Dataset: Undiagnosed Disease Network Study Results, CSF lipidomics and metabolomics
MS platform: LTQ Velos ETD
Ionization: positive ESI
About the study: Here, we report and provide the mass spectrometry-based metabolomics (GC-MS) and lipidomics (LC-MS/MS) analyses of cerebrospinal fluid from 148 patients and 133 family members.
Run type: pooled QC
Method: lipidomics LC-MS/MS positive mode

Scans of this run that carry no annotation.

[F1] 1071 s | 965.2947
879.838 999
946.829 400
937.840 386
906.682 376
928.769 311
947.698 307
880.775 265
876.836 258
948.488 242
877.638 229

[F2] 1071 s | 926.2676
891.138 999
429.135 245
431.130 228
355.064 176
357.074 151
371.078 139
430.077 118
356.185 88
373.089 65
445.112 65

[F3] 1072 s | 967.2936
935.804 999
779.539 868
907.086 746
882.685 715
912.751 638
949.456 500
930.742 472
878.903 419
909.606 384
745.188 366

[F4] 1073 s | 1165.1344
1115.043 999
1130.995 972
1059.193 477
1043.065 297
1101.003 282
1027.037 277
1058.497 222
1149.103 194
1117.116 92
1133.204 87

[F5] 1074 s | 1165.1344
1130.054 999
1114.055 979
1058.104 668
1026.154 311
1042.102 309
1100.053 296
1147.966 270
1057.279 127
1132.280 69
1116.171 65

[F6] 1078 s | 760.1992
355.070 999
281.051 530
223.064 442
299.062 238
285.010 206
341.018 176
266.999 170
225.043 124
429.088 118
359.029 79

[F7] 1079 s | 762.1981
355.070 999
357.067 871
223.063 684
281.051 670
356.070 533
283.048 314
299.061 302
285.009 293
282.051 260
266.999 228

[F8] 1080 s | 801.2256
784.967 999
697.056 732
639.126 621
737.495 617
713.104 608
782.690 596
741.382 565
738.487 545
742.514 496
740.560 487

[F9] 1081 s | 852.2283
184.073 999
720.452 634
736.427 512
317.741 276
143.134 241
111.118 239
666.617 229
103.126 228
680.156 226
471.664 216

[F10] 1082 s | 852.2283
817.127 999
816.112 808
736.405 665
720.329 625
766.643 455
794.292 440
767.644 378
355.046 369
447.150 300
793.613 278

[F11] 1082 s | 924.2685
355.070 999
281.051 389
341.017 365
299.062 172
285.009 171
359.029 163
720.446 144
267.000 135
721.462 133
429.086 131

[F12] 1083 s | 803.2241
721.588 999
745.538 944
714.649 841
715.614 596
743.556 576
787.387 528
669.444 417
744.427 410
767.482 404
720.650 398

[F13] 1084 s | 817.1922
711.124 999
799.358 688
727.151 624
785.198 426
623.117 310
697.038 304
713.090 192
757.586 186
729.181 126
758.504 112

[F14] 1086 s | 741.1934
221.084 999
149.045 762
460.951 540
147.065 414
341.017 340
225.043 329
281.051 306
400.984 235
207.032 220
531.354 214

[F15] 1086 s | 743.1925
221.084 999
149.045 989
147.065 527
462.950 457
225.042 319
222.085 312
223.081 310
281.051 261
343.013 227
532.357 218

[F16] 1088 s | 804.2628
742.180 999
504.128 551
503.115 349
741.359 187
430.151 181
429.087 172
355.060 103
281.133 98
446.186 96
372.112 85

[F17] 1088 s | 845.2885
542.490 999
666.483 609
264.268 283
725.554 150
668.959 126
221.085 102
534.976 92
162.955 81
750.485 70
475.284 69

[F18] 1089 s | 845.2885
725.616 999
785.508 519
786.568 379
757.108 192
729.528 93
682.947 66
520.648 60
502.520 46
784.513 41
726.614 40

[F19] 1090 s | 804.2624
741.170 999
503.032 867
429.056 456
740.483 227
281.000 175
445.135 168
355.036 160
371.142 129
519.055 123
299.038 51

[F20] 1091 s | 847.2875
758.989 999
727.665 788
810.694 674
787.556 588
788.406 555
726.622 525
685.109 516
786.503 397
323.896 387
828.564 383

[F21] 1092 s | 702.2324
357.067 999
355.070 990
356.070 511
223.064 273
281.051 273
343.015 236
431.086 200
341.017 199
283.048 162
373.099 140

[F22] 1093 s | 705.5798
184.073 999
185.077 246
186.077 96
124.999 18

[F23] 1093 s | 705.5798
184.058 999
185.047 258
687.542 135
186.027 108
686.550 44
449.087 12

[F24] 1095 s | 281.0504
263.183 999
205.161 794
207.106 728
245.173 557
206.185 498
267.092 357
151.057 352
150.036 319
264.302 314
239.304 257

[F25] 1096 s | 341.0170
324.910 999
326.062 907
281.265 75
323.247 68
326.875 63
111.112 59
177.174 52
267.223 48
311.096 37
309.094 31

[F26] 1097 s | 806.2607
184.052 999
743.102 424
505.119 200
503.038 89
431.197 57
429.116 55
504.075 49
373.159 37
281.079 36
357.083 30

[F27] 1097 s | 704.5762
184.056 999
185.036 121
686.616 104
685.636 42
373.066 22
447.203 17
449.193 13
374.143 10

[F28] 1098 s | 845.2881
725.599 999
785.518 276
786.578 201
757.038 93
520.615 58
264.186 52
502.509 49
828.713 35
726.739 30
623.120 28

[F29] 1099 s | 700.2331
355.070 999
281.051 381
341.017 329
285.009 215
223.064 206
299.062 165
266.999 163
359.029 160
429.088 83
149.045 65

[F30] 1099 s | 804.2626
444.219 999
502.497 895
682.447 833
745.435 778
355.070 765
285.015 678
520.508 625
281.050 442
341.017 345
370.711 303
